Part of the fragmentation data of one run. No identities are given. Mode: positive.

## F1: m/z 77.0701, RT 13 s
# m/e | int
59.0598 | 100
77.0701 | 87
60.0439 | 59
72.0717 | 4

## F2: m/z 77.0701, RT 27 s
# m/e | int
59.0599 | 100
77.0701 | 85
60.0439 | 61
72.0719 | 4

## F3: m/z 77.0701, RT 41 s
# m/e | int
59.0599 | 100
77.0701 | 92
60.0439 | 60
72.0719 | 3

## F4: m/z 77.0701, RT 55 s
# m/e | int
59.0598 | 100
77.0701 | 88
60.0439 | 60
72.0720 | 4

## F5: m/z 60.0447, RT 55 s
# m/e | int
60.0447 | 100
60.0640 | 34
60.0811 | 7

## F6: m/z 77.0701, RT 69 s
# m/e | int
59.0598 | 100
77.0701 | 94
60.0439 | 63
72.0718 | 7

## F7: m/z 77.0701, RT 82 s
# m/e | int
59.0598 | 100
77.0701 | 86
60.0439 | 61
72.0718 | 6

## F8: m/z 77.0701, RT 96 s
# m/e | int
59.0599 | 100
77.0701 | 85
60.0439 | 59
72.0720 | 5

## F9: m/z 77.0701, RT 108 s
# m/e | int
59.0598 | 100
77.0701 | 88
60.0439 | 56
72.0718 | 4

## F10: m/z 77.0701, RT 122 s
# m/e | int
59.0598 | 100
77.0701 | 93
60.0439 | 55
72.0719 | 5

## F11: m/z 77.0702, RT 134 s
# m/e | int
59.0599 | 100
77.0701 | 90
60.0439 | 63
72.0718 | 4

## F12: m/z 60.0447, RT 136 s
# m/e | int
60.0447 | 100
60.0640 | 32
60.0811 | 6

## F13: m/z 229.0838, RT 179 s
# m/e | int
95.0857 | 100
81.0699 | 79
95.0489 | 72
109.1012 | 69
73.0285 | 67
123.0805 | 64
99.0440 | 63
97.1009 | 62
59.0606 | 59
71.0493 | 55
149.0965 | 53
109.0643 | 51
57.0701 | 50
85.0646 | 50
67.0543 | 45
157.1720 | 44

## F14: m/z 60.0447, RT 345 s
# m/e | int
56.8351 | 100

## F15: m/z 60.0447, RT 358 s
# m/e | int
58.5119 | 100

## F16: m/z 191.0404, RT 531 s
# m/e | int
191.0404 | 100
173.0298 | 50
62.9818 | 13
79.9578 | 5

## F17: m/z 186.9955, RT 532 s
# m/e | int
104.9923 | 100
105.9957 | 86
130.0499 | 11
139.3539 | 7
68.6137 | 5

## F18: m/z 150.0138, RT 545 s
# m/e | int
120.0033 | 100
62.9819 | 96
150.0139 | 51
61.0025 | 6

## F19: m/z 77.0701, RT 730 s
# m/e | int
59.0598 | 100
77.0701 | 93
60.0439 | 67
72.0720 | 4

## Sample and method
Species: Mus musculus
Acquired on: Q Exactive
Method: Q Exactive; 13C6-glucose labelling
Material: bone marrow-derived macrophages
Study: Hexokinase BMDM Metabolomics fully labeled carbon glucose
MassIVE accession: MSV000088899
